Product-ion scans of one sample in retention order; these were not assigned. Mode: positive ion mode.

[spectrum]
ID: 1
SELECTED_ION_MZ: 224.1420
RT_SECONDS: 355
#ProductMz,relative abundance [%]
58.0658,7
79.0539,6
93.0697,33
100.1122,4
101.9508,39
121.0649,32
142.9769,5
165.0555,100
166.0590,8
182.9610,5

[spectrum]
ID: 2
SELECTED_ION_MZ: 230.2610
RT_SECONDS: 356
#ProductMz,relative abundance [%]
58.0648,57
59.0610,65
85.0632,53
148.0871,80
151.0210,58
151.9104,69
174.1250,100
189.9333,62
191.9310,83
212.2365,69

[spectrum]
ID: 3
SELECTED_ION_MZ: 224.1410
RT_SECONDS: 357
#ProductMz,relative abundance [%]
79.0536,8
91.0543,5
93.0709,36
100.1118,10
101.9510,41
121.0647,34
122.0693,5
142.9767,6
165.0557,100
166.0589,16

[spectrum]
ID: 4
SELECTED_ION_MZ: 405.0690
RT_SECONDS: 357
#ProductMz,relative abundance [%]
86.0998,34
133.1046,51
209.8817,41
274.2220,47
298.0350,33
323.0509,31
328.0166,100
329.9976,53
330.0118,57
347.1565,42

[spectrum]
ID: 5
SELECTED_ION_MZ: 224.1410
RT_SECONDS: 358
#ProductMz,relative abundance [%]
79.0552,7
91.0538,5
93.0707,32
100.1110,11
101.9500,35
121.0658,38
142.9756,5
165.0554,100
166.0583,12
182.9641,5

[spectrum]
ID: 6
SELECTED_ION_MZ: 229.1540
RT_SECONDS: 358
#ProductMz,relative abundance [%]
58.0648,100
62.0578,40
105.9423,50
122.0406,41
145.0974,52
148.0871,46
148.9108,72
162.0777,43
189.9352,64
212.2408,45

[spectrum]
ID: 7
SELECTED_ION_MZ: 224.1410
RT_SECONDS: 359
#ProductMz,relative abundance [%]
79.0556,13
93.0701,36
100.1125,10
101.9502,40
121.0650,31
122.0691,4
138.9701,3
142.9751,5
165.0550,100
166.0578,15

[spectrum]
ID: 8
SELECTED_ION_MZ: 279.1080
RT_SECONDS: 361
#ProductMz,relative abundance [%]
107.0833,31
109.1018,23
123.1184,21
156.8899,45
177.1264,20
179.9147,31
195.9292,22
197.9211,62
200.2043,18
201.0468,100

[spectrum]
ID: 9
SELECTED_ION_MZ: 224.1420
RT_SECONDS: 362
#ProductMz,relative abundance [%]
79.0540,8
93.0706,26
94.0730,4
100.1127,4
101.9513,30
121.0661,29
137.9670,4
142.9789,5
165.0554,100
166.0593,10

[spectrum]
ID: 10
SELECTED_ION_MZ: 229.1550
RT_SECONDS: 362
#ProductMz,relative abundance [%]
58.0653,74
87.0443,66
101.9681,100
105.9405,47
126.9758,84
137.0291,78
151.0029,67
189.9315,91
210.0337,86
215.0926,48

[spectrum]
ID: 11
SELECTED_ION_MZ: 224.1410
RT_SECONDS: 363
#ProductMz,relative abundance [%]
79.0544,8
93.0705,24
100.1130,9
101.9508,35
119.0487,4
121.0642,27
122.0689,6
142.9749,4
165.0547,100
166.0598,9

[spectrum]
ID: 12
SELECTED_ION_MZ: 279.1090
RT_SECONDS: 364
#ProductMz,relative abundance [%]
107.0502,16
156.8914,54
156.9067,23
172.1441,13
195.9333,29
197.9123,21
197.9271,42
200.1974,27
201.0459,100
237.9909,30

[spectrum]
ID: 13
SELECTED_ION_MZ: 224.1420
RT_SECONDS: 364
#ProductMz,relative abundance [%]
79.0543,11
91.0561,6
93.0705,22
99.9696,5
100.1144,11
101.9503,35
121.0658,34
142.9767,5
165.0551,100
166.0582,12

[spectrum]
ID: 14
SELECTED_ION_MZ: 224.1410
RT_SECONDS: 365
#ProductMz,relative abundance [%]
60.0818,3
79.0545,7
93.0707,43
100.1117,6
101.9501,34
119.0488,5
121.0655,34
142.9786,7
165.0555,100
166.0579,7

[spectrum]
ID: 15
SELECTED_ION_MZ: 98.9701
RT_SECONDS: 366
#ProductMz,relative abundance [%]
58.6719,57
68.3298,75
80.9728,100

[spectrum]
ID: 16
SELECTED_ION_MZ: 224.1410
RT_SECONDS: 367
#ProductMz,relative abundance [%]
79.0552,12
93.0703,38
99.9704,6
100.1131,7
101.9508,40
119.0506,6
121.0660,37
165.0559,100
166.0596,15
182.9616,6

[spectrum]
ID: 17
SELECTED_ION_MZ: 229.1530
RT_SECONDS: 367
#ProductMz,relative abundance [%]
58.0648,100
69.0692,85
101.9483,56
105.9450,80
107.0868,47
130.0809,59
131.0109,70
142.0424,72
157.9655,59
163.0846,64

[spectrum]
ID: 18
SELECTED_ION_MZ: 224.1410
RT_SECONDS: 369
#ProductMz,relative abundance [%]
79.0552,6
91.0552,4
93.0708,38
100.1125,7
101.9503,27
121.0653,26
138.9711,3
165.0553,100
166.0597,8
182.9655,4

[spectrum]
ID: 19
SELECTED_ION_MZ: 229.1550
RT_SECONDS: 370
#ProductMz,relative abundance [%]
97.0985,84
105.9380,74
124.0872,61
140.1714,52
165.1623,47
174.1280,56
187.0443,40
189.9347,54
212.2346,100
225.8550,44

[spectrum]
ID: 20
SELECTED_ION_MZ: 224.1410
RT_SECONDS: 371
#ProductMz,relative abundance [%]
79.0547,12
93.0708,38
100.1139,8
101.9506,32
120.0520,5
121.0650,25
138.9720,5
142.9793,7
165.0552,100
166.0598,7

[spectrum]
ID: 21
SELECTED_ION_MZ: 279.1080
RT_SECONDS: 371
#ProductMz,relative abundance [%]
95.0887,37
139.1170,13
149.0220,12
156.8918,100
175.9026,12
195.9222,25
197.1517,12
200.1998,15
201.0461,34
210.9841,23

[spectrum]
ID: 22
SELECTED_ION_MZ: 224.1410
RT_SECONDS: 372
#ProductMz,relative abundance [%]
60.0798,5
79.0551,12
93.0704,35
100.1131,6
101.9510,37
119.0495,7
121.0653,35
165.0552,100
166.0599,12
182.9629,5

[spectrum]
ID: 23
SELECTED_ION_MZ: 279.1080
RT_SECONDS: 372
#ProductMz,relative abundance [%]
109.1050,12
135.1204,19
136.9323,14
156.8905,100
157.8932,14
175.0963,19
195.9342,38
197.9243,32
201.0452,63
261.1382,18

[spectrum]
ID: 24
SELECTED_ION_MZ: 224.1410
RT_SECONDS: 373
#ProductMz,relative abundance [%]
58.0654,3
79.0560,7
93.0704,25
100.1153,5
101.9501,28
121.0660,24
137.9667,3
165.0558,100
166.0611,11
183.0876,3

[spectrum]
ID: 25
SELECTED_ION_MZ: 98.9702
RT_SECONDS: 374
#ProductMz,relative abundance [%]
80.9746,100
91.8991,58
96.1111,41

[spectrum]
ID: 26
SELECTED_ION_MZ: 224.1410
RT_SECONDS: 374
#ProductMz,relative abundance [%]
79.0533,8
93.0700,32
99.9711,6
100.1134,11
101.9501,42
119.0497,5
121.0652,43
137.9655,5
165.0553,100
166.0609,11

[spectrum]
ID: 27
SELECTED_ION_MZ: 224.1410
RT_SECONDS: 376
#ProductMz,relative abundance [%]
79.0539,6
91.0529,4
93.0706,38
100.1119,8
101.9501,37
121.0535,4
121.0657,27
142.9749,5
165.0556,100
166.0592,9

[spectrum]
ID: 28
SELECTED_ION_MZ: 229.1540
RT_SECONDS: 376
#ProductMz,relative abundance [%]
62.0603,54
101.9642,68
102.9658,47
105.9395,47
123.0807,53
145.0130,100
145.9290,69
168.0972,79
185.1123,59
189.9356,48

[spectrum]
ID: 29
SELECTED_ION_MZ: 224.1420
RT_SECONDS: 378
#ProductMz,relative abundance [%]
58.0653,5
79.0550,6
93.0700,31
94.0749,6
100.1119,5
101.9506,32
121.0659,28
142.9780,7
165.0556,100
166.0569,12

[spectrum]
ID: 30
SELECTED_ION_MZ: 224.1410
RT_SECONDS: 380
#ProductMz,relative abundance [%]
79.0538,6
93.0697,38
100.1143,7
101.9506,42
119.0503,8
121.0654,36
138.9696,3
142.9787,5
165.0553,100
166.0605,12

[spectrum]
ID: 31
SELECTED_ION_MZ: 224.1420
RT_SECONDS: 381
#ProductMz,relative abundance [%]
60.0779,5
79.0531,9
93.0709,38
94.0735,5
100.1128,7
101.9511,27
121.0651,40
142.9754,6
165.0553,100
166.0581,16

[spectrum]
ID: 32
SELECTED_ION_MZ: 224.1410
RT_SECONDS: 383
#ProductMz,relative abundance [%]
79.0547,10
93.0707,40
100.1130,7
101.9508,64
121.0657,48
122.0690,7
138.9733,6
142.9783,9
165.0555,100
166.0586,14

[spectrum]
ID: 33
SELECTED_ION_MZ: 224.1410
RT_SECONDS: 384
#ProductMz,relative abundance [%]
79.0545,9
91.0549,5
93.0701,29
100.1144,5
101.9499,31
119.0508,4
121.0665,29
138.9720,4
165.0550,100
166.0572,12

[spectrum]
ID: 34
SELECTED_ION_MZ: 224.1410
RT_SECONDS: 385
#ProductMz,relative abundance [%]
79.0516,7
93.0703,33
99.9686,4
100.1109,6
101.9501,33
119.0494,5
121.0661,27
142.9771,8
165.0556,100
166.0563,9

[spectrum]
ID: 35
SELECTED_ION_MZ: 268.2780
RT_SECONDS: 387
#ProductMz,relative abundance [%]
79.0564,69
135.1162,63
142.9330,95
159.9837,76
182.1025,62
211.2085,61
229.1126,68
230.2488,82
251.1986,100
255.2278,60

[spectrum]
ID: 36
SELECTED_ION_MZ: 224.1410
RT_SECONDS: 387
#ProductMz,relative abundance [%]
58.0643,4
79.0534,4
93.0700,26
100.1132,5
101.9502,37
121.0656,32
137.9657,4
141.9354,4
165.0557,100
166.0606,14

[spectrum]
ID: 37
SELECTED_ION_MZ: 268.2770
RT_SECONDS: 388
#ProductMz,relative abundance [%]
81.0718,16
100.9592,19
136.9324,32
186.9065,24
210.1896,17
228.2330,100
229.1071,19
251.2067,32
253.2037,17
254.1574,19

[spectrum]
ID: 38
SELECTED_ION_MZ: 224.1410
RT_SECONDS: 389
#ProductMz,relative abundance [%]
79.0543,10
93.0705,34
100.1111,6
101.9504,36
121.0661,28
138.9697,6
141.9342,6
142.9782,6
165.0553,100
166.0642,6

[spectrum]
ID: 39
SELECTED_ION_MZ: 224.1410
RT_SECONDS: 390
#ProductMz,relative abundance [%]
79.0561,6
91.0546,4
93.0698,32
99.9694,6
100.1127,6
101.9506,28
121.0653,26
142.9786,10
165.0549,100
166.0591,9

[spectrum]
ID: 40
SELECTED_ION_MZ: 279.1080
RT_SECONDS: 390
#ProductMz,relative abundance [%]
83.0856,14
95.0853,19
121.0991,28
147.0669,16
156.8902,43
173.1062,14
197.9284,30
201.0478,100
237.9928,15
239.1599,16

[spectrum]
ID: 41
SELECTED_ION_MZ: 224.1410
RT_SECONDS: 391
#ProductMz,relative abundance [%]
79.0549,6
91.0549,5
93.0708,37
99.9692,5
101.9501,42
119.0494,6
121.0645,29
142.9774,5
165.0555,100
166.0590,6

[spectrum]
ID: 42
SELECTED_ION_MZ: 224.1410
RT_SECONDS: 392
#ProductMz,relative abundance [%]
79.0558,8
91.0544,4
93.0715,32
99.9696,5
100.1124,4
101.9507,46
121.0648,40
142.9794,7
165.0554,100
166.0576,10

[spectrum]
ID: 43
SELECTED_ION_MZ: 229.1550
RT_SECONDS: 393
#ProductMz,relative abundance [%]
85.0280,49
108.0545,69
146.9734,59
148.9124,50
148.9935,48
170.0345,77
176.0915,100
189.9455,55
198.2283,84
213.1116,62

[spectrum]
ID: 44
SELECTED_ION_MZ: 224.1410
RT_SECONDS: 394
#ProductMz,relative abundance [%]
58.0651,4
79.0558,6
91.0556,5
93.0707,35
99.9712,4
101.9512,45
121.0656,37
142.9771,5
165.0547,100
166.0586,14

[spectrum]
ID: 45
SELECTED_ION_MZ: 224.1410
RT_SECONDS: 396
#ProductMz,relative abundance [%]
79.0547,11
93.0701,43
101.9502,44
119.0507,5
121.0654,27
137.9647,5
142.9782,5
165.0557,100
166.0589,6
182.9621,6

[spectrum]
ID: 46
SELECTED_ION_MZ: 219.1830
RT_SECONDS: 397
#ProductMz,relative abundance [%]
92.0510,10
119.0451,10
119.0525,35
123.1189,11
136.9306,96
163.0343,20
163.0443,14
163.0766,14
178.1212,100
203.1413,23

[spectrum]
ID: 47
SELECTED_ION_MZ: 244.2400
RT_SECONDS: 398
#ProductMz,relative abundance [%]
62.0607,78
71.0868,10
85.1009,8
95.0867,18
109.1013,10
124.0867,12
183.1746,18
226.2182,28
227.2017,100
228.2021,12

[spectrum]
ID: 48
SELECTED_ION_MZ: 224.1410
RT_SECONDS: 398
#ProductMz,relative abundance [%]
58.0650,4
79.0551,5
93.0702,26
94.0731,5
100.1122,4
101.9505,32
121.0663,27
165.0555,100
166.0525,5
166.0631,5

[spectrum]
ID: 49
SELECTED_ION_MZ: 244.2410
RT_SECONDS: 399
#ProductMz,relative abundance [%]
62.0607,92
85.1040,24
95.0855,46
109.1016,20
116.9536,9
124.0866,33
183.1762,15
226.2167,20
227.1995,100
228.2070,15

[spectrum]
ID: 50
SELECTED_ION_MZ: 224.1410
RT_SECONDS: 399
#ProductMz,relative abundance [%]
58.0638,4
79.0548,11
83.0840,4
93.0697,32
100.1124,8
101.9500,35
121.0655,31
142.9765,7
165.0550,100
166.0596,9

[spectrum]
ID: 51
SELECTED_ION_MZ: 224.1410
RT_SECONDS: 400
#ProductMz,relative abundance [%]
58.0659,6
79.0542,11
93.0701,35
100.1121,5
101.9508,32
119.0497,6
121.0659,31
122.0692,5
165.0556,100
166.0581,10

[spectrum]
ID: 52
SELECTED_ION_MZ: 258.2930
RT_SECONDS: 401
#ProductMz,relative abundance [%]
58.0645,9
71.0828,6
118.9234,9
136.9320,100
137.9632,6
139.0050,6
154.1264,4
177.9537,7
211.0758,7
240.2664,28

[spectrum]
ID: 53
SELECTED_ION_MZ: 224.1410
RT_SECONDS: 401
#ProductMz,relative abundance [%]
79.0543,8
93.0704,30
99.9700,5
100.1133,5
101.9507,39
119.0523,6
121.0654,27
142.9780,8
165.0551,100
166.0590,8

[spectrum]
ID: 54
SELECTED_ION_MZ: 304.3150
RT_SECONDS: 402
#ProductMz,relative abundance [%]
91.0549,59
92.0590,4
139.0396,12
212.2374,100
213.2377,16
213.2515,9

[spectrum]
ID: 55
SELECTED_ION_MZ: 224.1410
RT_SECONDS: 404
#ProductMz,relative abundance [%]
60.0804,4
79.0539,7
93.0700,29
99.9686,4
101.9510,44
119.0506,5
121.0648,23
142.9753,5
165.0553,100
166.0599,13

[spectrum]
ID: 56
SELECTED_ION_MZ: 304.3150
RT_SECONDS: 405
#ProductMz,relative abundance [%]
58.0645,10
91.0550,48
92.0564,9
139.0400,9
212.2375,100
213.2378,13
223.1132,5

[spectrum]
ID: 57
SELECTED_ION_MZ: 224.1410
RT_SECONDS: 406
#ProductMz,relative abundance [%]
79.0541,17
93.0698,32
100.1124,11
101.9492,53
121.0645,29
122.0697,5
142.9768,11
165.0557,100
166.0611,11
182.9624,5

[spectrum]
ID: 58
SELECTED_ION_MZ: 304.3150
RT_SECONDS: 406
#ProductMz,relative abundance [%]
91.0550,33
139.0383,15
184.8862,10
212.2362,100
213.2404,28
213.2569,4

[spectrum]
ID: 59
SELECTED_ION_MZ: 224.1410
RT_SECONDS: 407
#ProductMz,relative abundance [%]
79.0549,10
93.0705,41
101.9507,37
119.0485,5
121.0650,39
122.0668,6
138.9716,5
142.9761,5
165.0550,100
166.0601,13

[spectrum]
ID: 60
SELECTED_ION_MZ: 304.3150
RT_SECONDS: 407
#ProductMz,relative abundance [%]
91.0545,40
131.0853,4
139.0400,47
181.0455,9
182.0847,5
212.2372,100
213.2412,14
225.0770,5
243.1227,4
248.1659,4

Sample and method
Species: Camellia sinensis
Material: green tea
Project: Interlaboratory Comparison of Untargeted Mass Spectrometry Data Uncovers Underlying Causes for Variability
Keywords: natural products, green tea, comparison
MassIVE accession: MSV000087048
